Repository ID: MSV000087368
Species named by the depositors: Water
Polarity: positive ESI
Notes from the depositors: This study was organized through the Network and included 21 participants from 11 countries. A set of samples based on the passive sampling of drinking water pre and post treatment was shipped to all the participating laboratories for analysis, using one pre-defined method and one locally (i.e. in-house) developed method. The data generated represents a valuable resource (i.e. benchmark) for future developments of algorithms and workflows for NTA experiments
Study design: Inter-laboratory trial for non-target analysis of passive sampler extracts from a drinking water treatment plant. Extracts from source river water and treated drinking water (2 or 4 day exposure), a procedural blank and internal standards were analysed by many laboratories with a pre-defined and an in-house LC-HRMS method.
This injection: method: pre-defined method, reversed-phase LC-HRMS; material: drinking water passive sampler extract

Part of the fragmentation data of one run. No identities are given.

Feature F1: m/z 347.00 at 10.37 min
87.0436  21 / 95.0849  17 / 98.9848  100 / 98.9889  24 / 103.0719  18 / 103.0760  40 / 107.0852  17 / 119.0847  17 / 121.1020  26 / 133.0998  21 / 133.1033  17 / 145.0994  21 / 157.1022  27 / 161.0935  17 / 171.1176  21 / 175.1118  19 / 187.1096  17 / 227.1078  17

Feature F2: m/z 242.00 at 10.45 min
91.0530  6 / 93.0699  5 / 98.9839  18 / 98.9859  14 / 105.0685  8 / 107.0853  6 / 128.0615  5 / 131.0850  6 / 131.0873  6 / 143.0833  5 / 145.0982  5 / 201.1371  16 / 202.1427  13 / 203.1508  7 / 204.1585  100 / 204.1629  51 / 205.1614  15 / 205.1673  5

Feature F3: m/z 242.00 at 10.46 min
91.0539  5 / 98.9837  16 / 98.9858  9 / 119.0835  5 / 119.0857  5 / 128.0614  5 / 133.0997  6 / 145.1005  5 / 187.1235  6 / 201.1340  12 / 201.1383  16 / 202.1410  18 / 202.1439  23 / 202.1468  13 / 202.1512  5 / 203.1520  12 / 204.1583  100 / 205.1612  16

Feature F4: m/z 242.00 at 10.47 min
81.0701  4 / 98.9848  11 / 105.0695  6 / 131.0849  4 / 133.1033  4 / 143.0844  4 / 159.1167  4 / 186.1158  4 / 187.1208  4 / 201.1370  17 / 202.1441  25 / 202.1528  5 / 203.1449  4 / 203.1493  10 / 203.1536  10 / 204.1584  100 / 204.1803  4 / 205.1613  17

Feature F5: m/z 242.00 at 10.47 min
98.9837  7 / 187.1220  4 / 200.1294  4 / 201.1354  18 / 201.1426  6 / 202.1424  16 / 202.1453  16 / 203.1462  5 / 203.1520  10 / 203.1564  3 / 204.1582  100 / 205.1626  17

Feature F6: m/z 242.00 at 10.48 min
98.9849  4 / 201.1372  18 / 202.1428  16 / 203.1466  5 / 203.1509  10 / 203.1539  7 / 204.1586  100 / 205.1630  15

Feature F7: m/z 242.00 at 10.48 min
98.9848  4 / 187.1221  6 / 200.1295  4 / 201.1355  17 / 202.1425  17 / 203.1448  4 / 203.1506  10 / 204.1583  100 / 205.1627  15

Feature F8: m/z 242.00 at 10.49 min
187.1223  3 / 201.1371  17 / 202.1427  16 / 203.1508  10 / 204.1586  100 / 205.1615  16 / 205.1702  3

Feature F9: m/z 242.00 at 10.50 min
187.1219  3 / 187.1247  3 / 201.1367  21 / 202.1423  21 / 203.1505  12 / 204.1582  100 / 205.1610  17

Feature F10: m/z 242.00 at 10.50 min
98.9837  3 / 174.1258  3 / 176.1406  3 / 187.1205  4 / 187.1233  5 / 201.1367  23 / 202.1438  22 / 203.1519  13 / 204.1582  100 / 205.1610  20

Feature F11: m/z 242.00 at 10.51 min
98.9848  3 / 173.1203  4 / 186.1171  3 / 187.1236  5 / 200.1310  3 / 201.1356  24 / 202.1441  22 / 203.1507  15 / 204.1584  100 / 205.1613  22

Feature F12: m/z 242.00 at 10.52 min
186.1171  4 / 187.1222  5 / 201.1356  27 / 202.1441  23 / 203.1507  16 / 204.1584  100 / 205.1613  25

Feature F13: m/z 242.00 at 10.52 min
186.1171  4 / 187.1236  4 / 200.1296  3 / 201.1355  22 / 201.1384  20 / 202.1426  26 / 203.1507  16 / 204.1584  100 / 205.1613  23

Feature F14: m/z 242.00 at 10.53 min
186.1171  3 / 187.1208  3 / 187.1236  4 / 201.1370  24 / 202.1440  22 / 203.1507  14 / 204.1584  100 / 205.1613  22

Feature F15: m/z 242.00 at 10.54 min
187.1222  5 / 201.1371  19 / 202.1427  22 / 203.1508  15 / 204.1585  100 / 205.1614  18

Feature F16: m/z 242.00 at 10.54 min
186.1172  3 / 187.1236  5 / 200.1311  4 / 201.1356  21 / 202.1427  20 / 203.1508  16 / 204.1585  100 / 205.1628  16

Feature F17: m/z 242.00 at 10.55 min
187.1237  3 / 201.1371  16 / 202.1441  17 / 203.1523  13 / 204.1585  100 / 205.1614  13

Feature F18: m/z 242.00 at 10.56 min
186.1172  3 / 187.1237  3 / 201.1356  16 / 202.1427  16 / 203.1494  13 / 204.1585  100 / 205.1614  15

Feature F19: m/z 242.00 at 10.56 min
98.9838  4 / 187.1236  3 / 201.1355  16 / 202.1440  16 / 203.1521  14 / 204.1584  100 / 205.1598  11 / 205.1628  13

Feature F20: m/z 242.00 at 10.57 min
98.9838  5 / 187.1223  4 / 201.1357  14 / 201.1385  17 / 202.1441  17 / 203.1523  13 / 203.1566  7 / 204.1585  100 / 205.1629  13

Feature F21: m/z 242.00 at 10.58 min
98.9838  12 / 119.0847  4 / 129.0704  3 / 157.1010  3 / 176.1409  3 / 186.1157  3 / 187.1236  3 / 194.0955  3 / 200.1310  3 / 201.1356  13 / 201.1385  15 / 201.1414  8 / 202.1441  19 / 203.1522  15 / 204.1584  100 / 205.1613  17

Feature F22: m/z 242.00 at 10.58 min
98.9829  7 / 98.9849  9 / 128.0616  6 / 145.1032  6 / 201.1328  10 / 201.1357  23 / 201.1386  27 / 201.1415  13 / 201.1459  6 / 202.1370  7 / 202.1442  24 / 202.1471  20 / 203.1523  17 / 203.1552  16 / 203.1582  8 / 204.1586  100 / 205.1571  6 / 205.1629  15

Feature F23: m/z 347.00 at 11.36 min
98.9848  100 / 103.0760  30 / 119.0869  11 / 133.1009  11 / 135.0789  12 / 143.0869  12 / 145.1018  15 / 147.1185  11 / 149.0980  14 / 152.0631  12 / 157.1022  16 / 159.1141  11 / 169.1000  14 / 171.1176  16 / 185.0967  12 / 197.1311  11 / 213.1298  11 / 341.0970  14

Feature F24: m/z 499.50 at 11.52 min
135.0791  71 / 137.0956  66 / 137.0980  56 / 145.1008  70 / 147.0655  61 / 147.0803  60 / 149.0945  67 / 161.0962  100 / 173.0937  60 / 173.0964  61 / 185.0970  54 / 189.0916  76 / 205.1338  72 / 227.1066  65 / 281.0473  55 / 281.0524  72 / 341.0146  55 / 341.0183  55

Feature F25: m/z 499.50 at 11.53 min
98.9837  77 / 133.1009  84 / 147.0652  100 / 147.0788  84 / 149.0593  74 / 153.0903  74 / 173.1323  74 / 183.1153  84 / 203.1070  91 / 215.1037  74 / 215.1067  74 / 219.1000  74 / 247.1312  89 / 281.0519  99 / 297.1478  74 / 341.0234  84 / 473.2277  85 / 497.2321  79

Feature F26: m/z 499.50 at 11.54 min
98.9859  64 / 135.0802  100 / 139.0740  84 / 147.0641  86 / 147.0666  65 / 147.0789  79 / 149.0233  85 / 159.1154  77 / 163.0759  92 / 163.1124  64 / 165.0928  71 / 173.0935  70 / 189.0914  77 / 205.1219  70 / 217.1230  77 / 231.1051  64 / 281.0504  79 / 341.0161  71

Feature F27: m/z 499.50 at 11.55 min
98.9828  50 / 123.0797  56 / 147.0641  55 / 147.0666  55 / 147.0802  50 / 149.0220  49 / 149.0943  55 / 149.0968  65 / 151.0745  68 / 159.0807  53 / 161.0961  59 / 175.0740  63 / 191.1061  49 / 199.1118  58 / 281.0521  100 / 281.0555  55 / 309.1453  49 / 341.0161  61

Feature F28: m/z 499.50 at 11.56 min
98.9847  47 / 135.0800  75 / 137.0942  60 / 145.1030  47 / 147.0639  61 / 149.0206  52 / 149.0256  70 / 157.1021  60 / 163.1136  62 / 173.0960  47 / 175.1103  47 / 189.0898  51 / 219.1015  50 / 255.1387  55 / 281.0501  86 / 281.0536  52 / 341.0139  53 / 341.0176  100

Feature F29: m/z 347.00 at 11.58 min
98.9828  100 / 98.9848  99 / 103.0739  27 / 103.0760  19 / 119.0847  13 / 133.0998  13 / 133.1021  14 / 135.0790  9 / 143.0844  13 / 161.0960  13 / 169.1000  16 / 171.1149  13 / 171.1176  10 / 173.0935  10 / 173.0962  12 / 177.0901  13 / 227.1432  10 / 227.1447  10

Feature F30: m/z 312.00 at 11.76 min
93.0698  4 / 95.0849  5 / 98.9838  100 / 133.1010  6 / 135.0790  6 / 143.0869  4 / 145.1006  6 / 147.1148  5 / 147.1173  4 / 152.0619  7 / 153.0689  7 / 157.0997  5 / 169.1026  5 / 171.0789  4 / 173.0948  4 / 215.0245  12 / 215.0290  6 / 251.0448  6

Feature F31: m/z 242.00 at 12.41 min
78.0818  100 / 79.0541  3 / 79.0859  3 / 81.0692  4 / 91.0529  6 / 93.0678  4 / 98.9838  12 / 98.9878  3 / 131.0861  4 / 143.0844  3 / 159.9725  8 / 161.9662  3 / 161.9701  4

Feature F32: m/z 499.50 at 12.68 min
123.0795  37 / 135.0788  39 / 149.0218  47 / 149.0965  35 / 159.1164  46 / 161.0971  58 / 173.0946  47 / 173.0973  44 / 173.1308  41 / 175.1129  34 / 191.1072  37 / 205.1245  40 / 227.1075  36 / 255.1385  34 / 286.0259  100 / 286.0345  44 / 288.0226  44 / 341.0155  37

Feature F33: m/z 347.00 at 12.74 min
98.9838  100 / 103.0729  14 / 103.0749  19 / 103.0770  15 / 109.0657  13 / 131.0849  13 / 133.1021  13 / 135.0789  16 / 145.1006  13 / 145.1043  12 / 147.0789  13 / 157.1035  12 / 161.0947  12 / 171.1162  14 / 173.1324  12 / 175.1117  13 / 199.1131  13 / 201.1268  14

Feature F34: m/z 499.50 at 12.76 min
123.0796  45 / 133.1009  55 / 135.0789  100 / 145.1018  45 / 147.0813  46 / 147.1160  52 / 159.0806  44 / 161.0973  68 / 163.0759  55 / 175.1117  48 / 185.1300  46 / 199.1103  45 / 199.1131  53 / 215.1067  47 / 217.1214  46 / 229.1221  48 / 241.1824  52 / 241.1856  46

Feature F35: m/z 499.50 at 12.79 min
121.1010  40 / 123.0809  37 / 133.1022  41 / 135.0802  100 / 135.0826  42 / 135.1182  36 / 147.0790  44 / 149.0944  55 / 159.1168  38 / 161.0961  43 / 163.0773  42 / 173.0963  45 / 177.0916  47 / 187.1112  50 / 189.0901  47 / 189.1265  41 / 191.1062  46 / 229.1223  37

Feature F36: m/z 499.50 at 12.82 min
109.0647  54 / 133.1010  42 / 135.0802  100 / 135.1181  40 / 147.0801  59 / 147.1185  41 / 149.0955  59 / 151.0757  38 / 161.0973  39 / 163.0746  48 / 171.1163  66 / 173.0948  44 / 187.1110  42 / 189.0913  46 / 189.1306  45 / 199.1117  39 / 201.1298  41 / 233.1183  41

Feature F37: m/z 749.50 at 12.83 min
155.0688  51 / 184.0736  100 / 221.0832  41 / 281.0520  50 / 355.0644  53 / 355.0721  71 / 429.0906  37 / 603.2418  40 / 615.2330  28 / 616.4105  46 / 627.2452  29 / 643.2523  50 / 643.2704  40 / 644.2595  32 / 659.2305  95 / 660.2291  34 / 661.2468  28 / 703.3069  32

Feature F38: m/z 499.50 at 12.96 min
123.0807  50 / 133.0997  66 / 135.0801  100 / 145.1018  47 / 147.0801  49 / 147.1172  49 / 149.0954  56 / 157.0996  47 / 159.1179  47 / 161.0947  78 / 163.1136  48 / 165.0914  47 / 173.0948  85 / 175.1103  52 / 175.1130  62 / 177.0901  52 / 201.1268  62 / 203.1070  50

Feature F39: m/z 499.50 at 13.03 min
95.0850  52 / 121.1009  64 / 123.0797  50 / 133.1010  67 / 135.0802  100 / 137.0609  54 / 137.0979  58 / 145.1019  71 / 149.0968  54 / 151.0757  58 / 163.0759  49 / 171.1163  71 / 173.0949  75 / 187.1111  79 / 189.0900  72 / 189.0928  67 / 201.0893  52 / 201.1255  52

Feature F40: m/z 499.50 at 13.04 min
109.0647  70 / 133.1021  75 / 135.0778  66 / 135.0801  74 / 145.0993  82 / 149.0232  82 / 149.0967  66 / 151.0757  64 / 151.1108  72 / 161.0947  80 / 165.0901  69 / 173.0961  74 / 173.1324  65 / 175.1117  100 / 179.1055  65 / 187.1110  75 / 199.1103  65 / 203.1056  74

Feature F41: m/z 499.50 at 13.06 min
123.0797  51 / 133.1010  64 / 135.0802  100 / 137.0967  55 / 145.1019  61 / 149.0968  61 / 161.0948  58 / 163.1125  54 / 165.0915  61 / 165.0941  48 / 173.0963  50 / 187.1125  74 / 189.0900  50 / 201.1284  52 / 203.1072  65 / 215.1054  52 / 283.2599  58 / 283.2650  66

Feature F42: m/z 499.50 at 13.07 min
101.0585  52 / 109.0999  50 / 121.0998  54 / 135.0801  96 / 135.1169  49 / 147.0801  52 / 149.0955  66 / 151.0744  51 / 157.0997  52 / 159.1154  58 / 161.0947  85 / 163.0759  50 / 173.0948  70 / 177.0888  51 / 185.0953  53 / 199.1103  51 / 283.2615  100 / 283.2649  85

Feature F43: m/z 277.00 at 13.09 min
69.0698  65 / 79.0551  64 / 81.0701  73 / 105.0705  67 / 133.1009  66 / 143.0856  81 / 145.0993  66 / 149.0207  64 / 149.0232  100 / 155.0841  75 / 157.0996  85 / 157.1022  69 / 159.1154  66 / 159.1179  66 / 169.1013  72 / 173.1337  66 / 185.1314  64 / 201.0458  85

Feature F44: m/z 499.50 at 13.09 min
109.0636  63 / 123.0796  63 / 133.1009  96 / 135.0825  100 / 135.1169  66 / 137.0954  64 / 145.1006  67 / 149.0232  81 / 149.0967  63 / 159.0806  71 / 159.1154  64 / 161.0947  65 / 161.0973  74 / 165.0914  63 / 175.1117  61 / 177.0901  69 / 187.1096  62 / 187.1124  62

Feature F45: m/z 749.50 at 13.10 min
133.0856  21 / 164.9840  18 / 164.9853  18 / 178.9991  40 / 179.0018  45 / 184.0736  100 / 184.0778  39 / 249.0810  21 / 283.2598  16 / 355.0703  16 / 601.4788  33 / 601.4838  46 / 602.4753  22 / 602.4828  34 / 602.4878  22 / 602.4978  17 / 602.5053  16 / 603.4850  16

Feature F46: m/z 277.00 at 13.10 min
95.0859  92 / 105.0694  78 / 107.0852  80 / 119.0858  100 / 131.0849  81 / 133.0997  85 / 143.0831  80 / 143.0856  75 / 145.1005  91 / 149.0244  74 / 155.0840  83 / 157.1009  90 / 159.1166  87 / 159.1192  69 / 171.1175  80 / 173.0961  87 / 173.1323  77 / 201.0458  100

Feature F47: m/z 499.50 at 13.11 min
81.0692  60 / 133.1009  81 / 135.0801  100 / 147.1160  67 / 149.0954  77 / 159.1166  71 / 161.0947  96 / 161.1309  61 / 163.0745  66 / 165.0901  73 / 171.1175  76 / 173.0948  98 / 175.1117  75 / 177.0928  62 / 187.1095  66 / 189.0884  65 / 191.1059  99 / 282.2764  60

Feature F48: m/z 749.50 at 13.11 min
133.0868  25 / 177.1104  22 / 179.0004  75 / 179.0045  29 / 184.0735  100 / 184.0763  50 / 249.0760  22 / 249.0808  25 / 263.0935  33 / 355.0662  22 / 355.0701  22 / 601.4735  18 / 601.4785  39 / 601.4860  48 / 601.4960  24 / 602.4799  17 / 602.4850  29 / 602.4925  23

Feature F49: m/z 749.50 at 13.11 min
89.0601  16 / 133.0844  21 / 133.0879  18 / 177.1104  18 / 179.0017  67 / 184.0735  100 / 184.0791  19 / 249.0793  15 / 263.0952  28 / 355.0682  26 / 601.4785  49 / 601.4860  38 / 601.4910  41 / 601.4960  37 / 602.4825  22 / 602.4875  33 / 602.4950  19 / 603.4823  16

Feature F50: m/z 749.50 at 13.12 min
133.0844  32 / 164.9852  26 / 179.0031  46 / 179.0059  24 / 184.0735  100 / 263.0919  19 / 263.0952  19 / 283.2597  18 / 283.2648  18 / 355.0663  19 / 355.0721  27 / 355.0759  19 / 601.4811  50 / 601.4861  57 / 601.4962  30 / 602.4851  38 / 602.4951  28 / 660.4730  18

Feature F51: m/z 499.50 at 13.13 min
133.1010  100 / 135.0790  60 / 135.0814  65 / 135.1158  66 / 145.1006  60 / 149.0956  93 / 159.1154  62 / 161.0948  79 / 165.0915  67 / 171.1163  54 / 173.0949  81 / 175.0740  73 / 175.1118  57 / 187.1139  56 / 203.1057  70 / 215.1053  54 / 282.2766  74 / 310.3108  84

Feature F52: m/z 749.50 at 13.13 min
133.0845  30 / 133.0869  25 / 179.0005  67 / 184.0723  100 / 184.0792  26 / 249.0762  28 / 355.0684  31 / 355.0742  22 / 601.4739  25 / 601.4814  75 / 601.4939  38 / 601.4989  34 / 602.4778  24 / 602.4879  35 / 602.4929  32 / 602.4979  26 / 603.4877  23 / 603.4952  23

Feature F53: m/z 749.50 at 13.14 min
133.0845  23 / 133.0868  28 / 178.9977  37 / 179.0018  56 / 180.0025  19 / 184.0736  100 / 249.0777  21 / 249.0793  21 / 263.0920  30 / 283.2615  28 / 601.4788  58 / 601.4888  69 / 601.4963  37 / 602.4777  25 / 602.4852  30 / 602.4952  22 / 603.4850  28 / 627.2990  19

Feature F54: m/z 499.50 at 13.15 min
121.1019  62 / 133.0997  59 / 135.0789  99 / 145.1005  60 / 149.0231  79 / 151.0743  60 / 159.1166  70 / 161.0959  100 / 165.0927  65 / 173.0947  67 / 173.0974  59 / 175.1130  66 / 179.1055  64 / 189.0884  61 / 191.1045  63 / 203.1040  70 / 203.1084  73 / 310.3087  70

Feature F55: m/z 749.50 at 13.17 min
133.0855  25 / 164.9864  27 / 179.0002  100 / 184.0720  81 / 184.0748  89 / 249.0807  30 / 601.4781  60 / 601.4856  73 / 602.4745  24 / 602.4896  38 / 602.4946  30 / 603.4768  24 / 603.4818  40 / 603.4893  26 / 688.4529  37 / 688.4583  38 / 688.4664  35 / 688.4744  27

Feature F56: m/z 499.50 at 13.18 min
121.1008  47 / 121.1031  45 / 123.0796  48 / 133.1009  54 / 135.0801  66 / 135.1169  48 / 145.0993  46 / 149.0955  59 / 149.0979  44 / 151.0744  47 / 159.1166  65 / 165.0901  65 / 171.1162  49 / 173.0934  61 / 175.1090  48 / 175.1117  58 / 189.0899  63 / 311.2928  100

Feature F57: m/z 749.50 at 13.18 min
133.0868  26 / 164.9826  20 / 164.9852  30 / 179.0004  63 / 184.0721  100 / 249.0809  38 / 263.0902  22 / 263.0952  26 / 270.3158  20 / 601.4786  51 / 601.4836  62 / 601.4911  48 / 602.4850  37 / 602.4901  37 / 603.4873  19 / 688.4535  24 / 688.4615  30 / 688.4696  30

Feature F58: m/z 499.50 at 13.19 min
123.0796  60 / 133.1009  69 / 135.0801  98 / 137.0596  76 / 137.0954  60 / 147.1160  61 / 149.0232  86 / 149.0955  78 / 151.0757  68 / 157.1009  66 / 163.0746  68 / 165.0914  88 / 175.1118  76 / 177.0915  77 / 179.1056  66 / 191.1060  64 / 311.2947  100 / 311.3001  65

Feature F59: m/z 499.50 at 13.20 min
101.0595  42 / 121.0997  40 / 133.1020  39 / 135.0812  48 / 147.0813  39 / 147.1172  43 / 149.0219  44 / 149.0966  65 / 151.0743  39 / 159.1178  43 / 165.0900  41 / 173.0947  41 / 191.1045  41 / 217.0852  41 / 310.3087  44 / 310.3123  44 / 311.2909  79 / 311.2963  100

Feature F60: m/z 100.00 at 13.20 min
62.9286  71 / 62.9319  32 / 62.9626  100 / 64.9258  22 / 64.9275  12 / 65.0377  17 / 65.0402  14 / 67.0545  12 / 69.0435  19 / 69.0469  12 / 72.9361  12 / 77.0376  45 / 79.0532  12 / 80.9737  99 / 80.9782  19 / 81.9370  19 / 91.0529  17 / 91.0549  15

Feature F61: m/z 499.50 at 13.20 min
101.0595  49 / 123.0796  42 / 133.1009  51 / 135.0801  50 / 145.1006  53 / 147.1160  42 / 149.0232  44 / 149.0955  70 / 159.1153  52 / 165.0901  61 / 173.0948  42 / 187.1110  50 / 201.1268  47 / 255.1355  48 / 310.3088  50 / 310.3124  56 / 311.2928  100 / 311.2982  67

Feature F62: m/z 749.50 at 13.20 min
89.0610  16 / 133.0844  28 / 155.0688  24 / 164.9852  35 / 177.1118  19 / 179.0017  100 / 184.0735  94 / 249.0793  38 / 263.0969  28 / 264.0959  16 / 283.2614  22 / 429.0863  16 / 431.1794  14 / 601.4760  58 / 602.4900  46 / 603.4798  22 / 603.4923  22 / 688.4589  23

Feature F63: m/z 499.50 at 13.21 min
89.0611  43 / 95.0850  43 / 101.0596  50 / 109.0647  47 / 109.1010  51 / 133.0998  52 / 135.0790  54 / 147.0802  48 / 147.1161  46 / 149.0221  54 / 149.0246  44 / 157.1023  43 / 161.0961  61 / 163.1124  46 / 173.0962  48 / 175.1105  43 / 310.3126  67 / 311.2949  100

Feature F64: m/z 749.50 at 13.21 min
89.0592  20 / 133.0845  46 / 155.0702  36 / 164.9840  40 / 171.1390  17 / 177.1133  17 / 179.0032  80 / 180.0026  19 / 184.0737  100 / 249.0794  42 / 263.0970  28 / 283.2599  31 / 373.2959  20 / 601.4840  76 / 602.4904  41 / 603.4877  23 / 603.5002  18 / 627.4986  19

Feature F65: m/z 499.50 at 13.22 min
121.0997  55 / 123.1169  48 / 135.0800  68 / 137.0607  47 / 137.0965  55 / 147.0800  67 / 149.0231  51 / 161.0946  69 / 163.1109  50 / 165.0900  66 / 173.0960  48 / 177.0914  54 / 185.0952  46 / 203.1069  53 / 310.3087  54 / 310.3141  70 / 311.2945  100 / 311.2981  59

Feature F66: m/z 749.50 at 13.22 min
133.0844  24 / 155.0700  22 / 179.0003  75 / 179.0044  34 / 184.0721  100 / 249.0791  29 / 249.0824  20 / 263.0951  24 / 283.2612  35 / 601.4833  60 / 601.4883  60 / 601.5008  30 / 602.4622  21 / 602.4797  32 / 602.4872  42 / 602.4998  26 / 603.4820  26 / 697.3440  27

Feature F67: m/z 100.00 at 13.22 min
62.9270  12 / 62.9295  21 / 62.9311  17 / 62.9408  5 / 62.9626  95 / 64.9267  10 / 64.9300  4 / 65.0377  7 / 67.0536  6 / 69.0452  10 / 72.9361  6 / 77.0358  4 / 77.0376  17 / 77.0394  14 / 80.9406  4 / 80.9727  100 / 81.9379  8 / 91.0549  6

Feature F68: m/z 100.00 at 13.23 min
61.9282  4 / 62.9287  23 / 62.9627  64 / 62.9668  17 / 64.9275  5 / 65.0394  5 / 69.0436  11 / 69.0453  9 / 72.9362  4 / 72.9379  7 / 77.0376  12 / 77.0394  10 / 79.0533  7 / 80.9407  4 / 80.9728  100 / 80.9765  33 / 81.9380  5 / 91.0550  5

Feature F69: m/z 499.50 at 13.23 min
81.0702  61 / 95.0850  65 / 101.0586  64 / 109.1020  71 / 133.0998  61 / 135.0790  64 / 137.0955  66 / 145.1007  70 / 149.0943  63 / 159.1168  65 / 161.0948  58 / 173.0976  82 / 175.1119  70 / 187.1111  73 / 310.3073  70 / 310.3127  68 / 311.2931  100 / 311.2967  84

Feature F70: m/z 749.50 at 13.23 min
133.0845  27 / 133.0869  29 / 155.0689  28 / 164.9854  42 / 178.9992  98 / 184.0723  100 / 249.0795  37 / 249.0827  27 / 263.0954  37 / 283.2650  30 / 601.4816  92 / 601.4891  89 / 601.4991  49 / 602.4855  48 / 602.4905  37 / 602.4955  39 / 602.5005  28 / 603.4803  31

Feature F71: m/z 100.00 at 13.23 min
62.9279  24 / 62.9295  26 / 62.9327  10 / 62.9408  6 / 62.9627  81 / 64.9267  7 / 64.9283  5 / 65.0378  8 / 69.0444  11 / 72.9370  12 / 77.0376  19 / 79.0524  7 / 79.0551  7 / 80.9737  100 / 80.9774  18 / 81.9380  15 / 91.0530  7 / 91.0559  7

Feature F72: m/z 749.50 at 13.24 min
133.0857  30 / 179.0005  100 / 179.0074  29 / 180.0026  32 / 184.0737  90 / 184.0764  56 / 249.0779  32 / 249.0811  32 / 263.0938  40 / 263.0971  38 / 283.2650  33 / 601.4691  34 / 601.4766  55 / 601.4841  82 / 601.4941  58 / 602.4830  41 / 602.4905  36 / 603.4878  32

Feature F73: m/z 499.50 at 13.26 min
101.0595  65 / 121.0997  74 / 121.1019  73 / 133.1008  96 / 135.0789  65 / 135.0812  90 / 147.1172  64 / 149.0231  76 / 149.0954  75 / 149.0979  66 / 159.1153  75 / 159.1178  69 / 161.0959  73 / 165.0913  96 / 173.0947  79 / 175.0752  65 / 175.1116  100 / 215.1051  70

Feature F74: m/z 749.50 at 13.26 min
89.0572  10 / 133.0855  26 / 151.1107  10 / 164.9852  26 / 179.0003  100 / 180.0011  14 / 184.0735  53 / 249.0776  34 / 263.0934  21 / 281.0484  10 / 283.2613  22 / 355.0681  14 / 373.2936  12 / 417.2621  10 / 601.4833  66 / 602.4898  42 / 603.4846  24 / 604.5027  10
